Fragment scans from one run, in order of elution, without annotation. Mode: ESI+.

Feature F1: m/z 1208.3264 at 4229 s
281.038, 347 / 282.038, 298 / 283.093, 320 / 284.074, 226 / 341.083, 265 / 342.097, 226 / 343.016, 414 / 355.070, 528 / 356.063, 460 / 357.091, 590 / 358.083, 348 / 429.104, 440 / 430.159, 678 / 431.102, 999 / 432.111, 707 / 433.076, 352 / 503.098, 206 / 504.146, 246 / 505.163, 475 / 506.158, 605 / 507.175, 436 / 1191.417, 242

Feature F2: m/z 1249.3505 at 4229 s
415.071, 226 / 554.026, 303 / 624.564, 999 / 641.802, 474 / 649.850, 368 / 669.873, 301 / 697.858, 394 / 723.694, 374 / 835.946, 480 / 945.916, 332 / 963.803, 404 / 979.064, 331 / 982.890, 384 / 993.080, 237 / 1162.204, 402 / 1187.475, 275 / 1189.031, 453 / 1191.464, 278 / 1203.411, 262 / 1231.228, 314 / 1231.957, 455 / 1240.151, 217

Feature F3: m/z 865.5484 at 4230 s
340.000, 120 / 473.508, 658 / 491.508, 999 / 848.242, 187

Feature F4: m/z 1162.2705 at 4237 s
580.637, 392 / 581.641, 999 / 582.643, 817 / 583.646, 200

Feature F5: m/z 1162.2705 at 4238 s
581.207, 999 / 581.818, 936 / 582.485, 736 / 583.521, 40

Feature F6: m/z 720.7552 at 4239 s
123.116, 40 / 184.073, 999 / 464.479, 72 / 702.751, 48 / 720.766, 395

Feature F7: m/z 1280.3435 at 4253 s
281.036, 500 / 282.072, 302 / 283.046, 253 / 327.053, 203 / 341.078, 261 / 342.154, 196 / 343.045, 280 / 355.055, 999 / 356.095, 653 / 357.069, 808 / 358.161, 203 / 359.122, 266 / 429.126, 909 / 430.115, 558 / 431.174, 963 / 432.238, 266 / 503.176, 418 / 504.138, 366 / 505.127, 613 / 506.275, 206 / 507.194, 144 / 1247.443, 157

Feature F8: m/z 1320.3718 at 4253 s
499.420, 215 / 670.759, 408 / 682.633, 416 / 686.698, 391 / 690.764, 241 / 698.674, 436 / 711.719, 260 / 737.429, 401 / 742.692, 422 / 757.718, 256 / 797.364, 249 / 908.040, 229 / 1008.771, 386 / 1011.872, 441 / 1054.129, 334 / 1080.315, 306 / 1130.136, 435 / 1187.297, 247 / 1230.035, 259 / 1276.204, 263 / 1302.135, 589 / 1311.480, 999

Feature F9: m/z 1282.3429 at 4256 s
281.126, 273 / 282.052, 170 / 283.019, 320 / 341.079, 181 / 342.106, 199 / 343.038, 284 / 344.147, 195 / 355.080, 489 / 356.129, 482 / 357.096, 807 / 358.123, 411 / 359.159, 298 / 429.176, 425 / 430.114, 418 / 431.105, 999 / 432.116, 487 / 433.159, 318 / 504.193, 272 / 505.160, 403 / 506.186, 336 / 507.127, 269 / 1265.379, 148

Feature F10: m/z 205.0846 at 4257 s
107.400, 679 / 130.569, 999 / 149.134, 769 / 177.703, 752 / 185.565, 756

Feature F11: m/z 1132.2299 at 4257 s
296.330, 80 / 297.334, 44 / 552.605, 700 / 553.609, 936 / 554.612, 307 / 580.636, 684 / 581.640, 999 / 582.643, 351

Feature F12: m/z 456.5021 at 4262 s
300.325, 266 / 301.328, 999 / 302.331, 881

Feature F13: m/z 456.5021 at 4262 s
301.368, 999 / 302.335, 885

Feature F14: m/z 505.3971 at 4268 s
109.106, 114 / 123.131, 174 / 137.109, 151 / 139.152, 93 / 153.195, 101 / 253.084, 171 / 267.304, 177 / 281.187, 285 / 282.087, 123 / 283.041, 262 / 295.233, 118 / 337.249, 175 / 379.334, 317 / 393.380, 112 / 407.502, 140 / 417.211, 93 / 421.504, 184 / 431.804, 96 / 469.699, 123 / 487.506, 999 / 488.406, 155 / 496.965, 130

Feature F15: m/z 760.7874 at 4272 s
184.044, 324 / 185.036, 52 / 725.749, 75 / 726.824, 116 / 743.837, 528 / 744.810, 999

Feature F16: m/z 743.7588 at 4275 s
267.287, 57 / 281.248, 58 / 295.273, 55 / 309.374, 63 / 323.302, 62 / 337.360, 59 / 351.336, 73 / 365.373, 77 / 379.354, 62 / 393.408, 76 / 407.458, 71 / 421.478, 57 / 435.412, 55 / 449.509, 65 / 491.546, 75 / 519.541, 76 / 673.738, 60 / 685.789, 62 / 687.784, 66 / 697.847, 64 / 707.816, 95 / 725.826, 999

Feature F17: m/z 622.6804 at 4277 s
267.243, 57 / 298.329, 66 / 300.314, 662 / 354.391, 88 / 356.424, 999 / 357.404, 57 / 426.480, 118 / 604.655, 233 / 605.694, 366

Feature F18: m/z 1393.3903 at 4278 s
422.256, 119 / 454.757, 89 / 640.760, 189 / 764.934, 338 / 976.652, 75 / 1035.810, 122 / 1109.898, 198 / 1331.399, 52 / 1360.227, 166 / 1375.221, 217 / 1377.484, 999 / 1384.561, 548

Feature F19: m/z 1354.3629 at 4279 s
281.081, 269 / 282.225, 152 / 282.993, 121 / 325.046, 178 / 326.057, 178 / 327.022, 154 / 341.098, 500 / 342.118, 179 / 343.031, 308 / 355.046, 999 / 356.074, 647 / 357.091, 613 / 358.193, 198 / 429.067, 925 / 430.130, 689 / 431.191, 955 / 432.180, 236 / 433.052, 203 / 503.154, 235 / 504.123, 330 / 505.111, 307 / 506.202, 119

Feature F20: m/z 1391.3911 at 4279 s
562.517, 487 / 687.523, 843 / 738.546, 405 / 739.668, 904 / 781.931, 319 / 925.824, 472 / 1130.166, 319 / 1147.145, 392 / 1151.377, 532 / 1176.569, 476 / 1217.200, 540 / 1247.294, 491 / 1331.382, 567 / 1345.615, 344 / 1349.829, 510 / 1359.102, 508 / 1361.975, 640 / 1372.268, 710 / 1373.564, 632 / 1374.647, 627 / 1379.809, 576 / 1381.798, 999

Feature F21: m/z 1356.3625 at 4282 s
281.130, 245 / 282.190, 140 / 283.135, 209 / 327.128, 131 / 341.045, 232 / 342.166, 195 / 343.045, 304 / 355.147, 623 / 356.160, 476 / 357.101, 791 / 358.093, 321 / 359.063, 263 / 429.133, 621 / 430.087, 546 / 431.122, 999 / 432.168, 633 / 433.150, 330 / 503.144, 198 / 504.184, 300 / 505.130, 266 / 506.135, 275 / 507.163, 242

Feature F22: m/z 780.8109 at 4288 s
389.373, 116 / 390.324, 116 / 392.337, 260 / 509.518, 209 / 523.565, 145 / 535.563, 80 / 545.606, 122 / 639.691, 160 / 655.874, 93 / 673.766, 147 / 692.845, 145 / 697.939, 160 / 709.848, 129 / 715.949, 394 / 724.880, 82 / 727.948, 206 / 729.923, 149 / 745.039, 89 / 745.873, 622 / 746.905, 86 / 762.720, 999 / 763.781, 450

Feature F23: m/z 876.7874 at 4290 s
548.576, 49 / 549.593, 49 / 575.629, 252 / 576.658, 832 / 577.611, 989 / 578.604, 474 / 579.598, 485 / 601.678, 158 / 602.657, 629 / 603.617, 773 / 604.616, 275 / 605.613, 363 / 841.904, 117 / 859.834, 999

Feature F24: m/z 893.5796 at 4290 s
340.011, 111 / 501.491, 692 / 519.541, 999 / 875.092, 59 / 875.952, 155 / 876.696, 63

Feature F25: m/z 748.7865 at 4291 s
695.830, 127 / 713.815, 999 / 730.847, 69 / 731.859, 240

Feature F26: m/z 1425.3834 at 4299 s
147.065, 232 / 149.044, 732 / 207.032, 340 / 209.011, 171 / 221.083, 936 / 222.084, 144 / 225.042, 651 / 239.094, 308 / 266.998, 332 / 281.050, 999 / 282.050, 228 / 285.008, 450 / 299.060, 624 / 326.963, 131 / 341.016, 707 / 342.016, 215 / 344.975, 218 / 355.069, 580 / 356.067, 188 / 359.027, 560 / 400.983, 236 / 415.034, 237

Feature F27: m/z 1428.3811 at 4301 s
325.064, 173 / 326.059, 85 / 327.028, 125 / 327.994, 138 / 341.112, 481 / 342.039, 259 / 343.077, 178 / 355.041, 847 / 356.057, 477 / 357.084, 538 / 359.029, 85 / 360.907, 84 / 429.128, 999 / 430.098, 692 / 431.061, 718 / 432.059, 304 / 503.036, 418 / 504.170, 327 / 505.186, 358 / 506.126, 193 / 507.278, 99 / 1395.252, 103

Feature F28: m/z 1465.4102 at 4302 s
590.707, 307 / 669.509, 322 / 804.731, 371 / 826.919, 141 / 834.873, 245 / 947.762, 425 / 1081.487, 171 / 1136.276, 352 / 1159.436, 686 / 1176.101, 226 / 1199.017, 612 / 1273.532, 105 / 1405.552, 147 / 1429.425, 741 / 1447.763, 794 / 1453.803, 999

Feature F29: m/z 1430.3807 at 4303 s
324.991, 124 / 327.028, 231 / 341.009, 340 / 342.064, 253 / 343.105, 437 / 344.073, 120 / 354.995, 729 / 355.983, 485 / 357.059, 671 / 358.046, 290 / 359.053, 195 / 429.084, 451 / 430.083, 833 / 431.045, 999 / 432.077, 444 / 433.087, 404 / 433.957, 116 / 503.125, 251 / 504.109, 493 / 505.122, 392 / 506.117, 273 / 507.109, 251

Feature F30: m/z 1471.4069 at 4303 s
543.297, 239 / 631.723, 78 / 863.686, 62 / 979.995, 318 / 1067.839, 999 / 1165.189, 409 / 1361.558, 175 / 1378.315, 137 / 1383.482, 983 / 1412.367, 335 / 1453.866, 181

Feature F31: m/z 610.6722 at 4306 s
591.534, 93 / 592.265, 999

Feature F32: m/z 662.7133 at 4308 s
284.321, 365 / 326.365, 274 / 356.406, 662 / 607.521, 136 / 644.785, 737 / 645.797, 999

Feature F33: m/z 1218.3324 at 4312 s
608.669, 439 / 609.671, 999 / 610.674, 673 / 611.678, 121

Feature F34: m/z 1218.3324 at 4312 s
609.113, 800 / 609.783, 999 / 610.520, 412

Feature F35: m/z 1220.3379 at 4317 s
608.668, 155 / 609.671, 641 / 610.674, 999 / 611.677, 731 / 612.681, 235

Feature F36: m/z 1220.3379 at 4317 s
608.979, 178 / 609.941, 662 / 610.814, 999 / 611.706, 653 / 612.687, 165

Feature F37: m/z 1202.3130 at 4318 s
94.010, 40 / 104.128, 40 / 121.871, 43 / 181.077, 41 / 282.318, 84 / 290.969, 43 / 296.331, 130 / 326.751, 41 / 326.966, 44 / 352.391, 155 / 375.832, 50 / 408.396, 46 / 576.632, 46 / 590.658, 97 / 594.653, 847 / 608.667, 999 / 1181.730, 42

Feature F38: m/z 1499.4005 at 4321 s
325.089, 171 / 327.262, 58 / 341.152, 293 / 346.144, 54 / 355.072, 781 / 356.258, 236 / 415.297, 117 / 429.150, 999 / 430.212, 162 / 503.174, 429 / 504.112, 336 / 577.446, 132 / 799.375, 169 / 865.945, 103 / 873.334, 68 / 913.403, 80 / 1244.095, 82 / 1446.634, 69 / 1465.062, 149 / 1466.479, 68 / 1482.309, 50 / 1490.523, 165

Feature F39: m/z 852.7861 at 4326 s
524.507, 49 / 525.487, 47 / 550.605, 66 / 551.594, 211 / 552.574, 509 / 553.529, 514 / 577.631, 219 / 578.601, 819 / 579.525, 999 / 606.591, 75 / 607.581, 119 / 835.830, 153

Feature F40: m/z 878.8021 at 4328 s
550.501, 50 / 551.515, 55 / 577.617, 301 / 578.577, 914 / 579.510, 999 / 603.577, 94 / 604.586, 375 / 605.563, 463 / 606.566, 60 / 607.575, 86 / 633.603, 45 / 861.804, 294

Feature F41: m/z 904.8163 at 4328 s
603.680, 276 / 604.659, 999 / 605.562, 903 / 632.651, 44 / 633.607, 52 / 887.060, 46 / 887.867, 294

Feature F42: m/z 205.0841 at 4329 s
92.944, 911 / 127.034, 999

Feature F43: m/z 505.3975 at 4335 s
109.096, 87 / 129.114, 56 / 249.233, 56 / 267.253, 60 / 268.278, 107 / 281.134, 237 / 282.097, 215 / 283.030, 209 / 295.325, 63 / 301.063, 71 / 333.279, 57 / 356.983, 54 / 393.454, 71 / 407.483, 58 / 416.132, 57 / 417.210, 230 / 431.498, 69 / 459.516, 127 / 469.559, 94 / 487.531, 999 / 488.399, 84 / 497.122, 91

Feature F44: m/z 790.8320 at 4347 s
605.612, 118 / 737.837, 129 / 755.865, 999 / 773.080, 97 / 773.912, 237

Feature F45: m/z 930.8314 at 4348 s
577.618, 56 / 578.581, 148 / 579.542, 128 / 601.564, 44 / 602.532, 45 / 603.564, 58 / 604.573, 53 / 605.568, 96 / 606.561, 120 / 607.562, 118 / 628.579, 143 / 629.570, 215 / 630.580, 226 / 631.576, 273 / 632.562, 58 / 633.567, 67 / 656.579, 109 / 657.605, 146 / 895.853, 156 / 913.067, 182 / 913.864, 999

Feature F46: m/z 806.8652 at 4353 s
535.582, 43 / 608.714, 45 / 731.924, 88 / 753.918, 210 / 771.895, 703 / 788.174, 63 / 789.086, 371 / 789.912, 999

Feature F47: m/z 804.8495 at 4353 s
184.073, 999 / 786.839, 93

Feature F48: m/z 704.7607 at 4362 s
184.002, 47 / 284.282, 246 / 326.395, 73 / 340.342, 340 / 668.918, 52 / 669.798, 113 / 686.761, 460 / 687.749, 999

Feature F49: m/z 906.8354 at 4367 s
550.553, 68 / 551.537, 45 / 577.631, 183 / 578.576, 386 / 579.555, 380 / 603.638, 102 / 604.638, 369 / 605.652, 675 / 606.651, 999 / 607.579, 951 / 631.706, 66 / 632.634, 208 / 633.631, 302 / 634.641, 52 / 635.628, 76 / 660.672, 61 / 661.640, 102 / 889.113, 45 / 889.889, 375

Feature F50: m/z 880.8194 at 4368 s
551.572, 128 / 552.577, 149 / 553.574, 139 / 577.628, 228 / 578.664, 793 / 579.655, 999 / 580.627, 681 / 581.582, 744 / 605.694, 178 / 606.670, 750 / 607.616, 942 / 635.663, 63 / 863.049, 41 / 863.912, 204

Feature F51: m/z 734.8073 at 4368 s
184.071, 57 / 370.430, 56 / 536.778, 110 / 716.165, 81 / 717.302, 422 / 717.910, 999

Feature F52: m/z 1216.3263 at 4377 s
608.668, 784 / 609.671, 999 / 610.674, 217

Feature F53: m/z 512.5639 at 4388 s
356.387, 198 / 357.390, 935 / 358.393, 999

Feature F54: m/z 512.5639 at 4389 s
356.517, 223 / 357.498, 979 / 358.423, 999

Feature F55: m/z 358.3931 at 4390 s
339.380, 350 / 340.383, 125 / 358.393, 999

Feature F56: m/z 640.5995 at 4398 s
233.274, 107 / 267.286, 148 / 296.295, 48 / 309.181, 62 / 339.790, 69 / 342.395, 123 / 369.453, 330 / 401.401, 278 / 432.396, 57 / 458.540, 61 / 461.352, 139 / 462.530, 58 / 470.380, 54 / 494.502, 67 / 550.635, 54 / 582.419, 52 / 584.306, 82 / 597.411, 54 / 604.775, 69 / 621.927, 495 / 622.929, 999 / 624.141, 869

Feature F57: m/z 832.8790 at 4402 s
184.014, 78 / 758.931, 52 / 779.939, 116 / 797.895, 999 / 814.957, 142 / 815.928, 251

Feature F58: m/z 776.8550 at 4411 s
758.209, 44 / 759.753, 999

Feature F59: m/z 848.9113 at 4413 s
549.568, 155 / 551.640, 48 / 575.696, 87 / 577.616, 144 / 774.066, 44 / 795.949, 123 / 813.961, 373 / 831.084, 263 / 832.005, 999

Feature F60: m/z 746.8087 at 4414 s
184.030, 166 / 340.392, 115 / 605.676, 189 / 710.798, 51 / 711.808, 153 / 728.820, 551 / 729.828, 999

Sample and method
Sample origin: Homo sapiens
Acquired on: LTQ Orbitrap Velos
Extract: MPLEx chloroform phase (lipids)
Material: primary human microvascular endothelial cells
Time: 12 h
Method: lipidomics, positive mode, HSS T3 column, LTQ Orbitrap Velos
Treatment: icMERS-CoV infection
Dataset: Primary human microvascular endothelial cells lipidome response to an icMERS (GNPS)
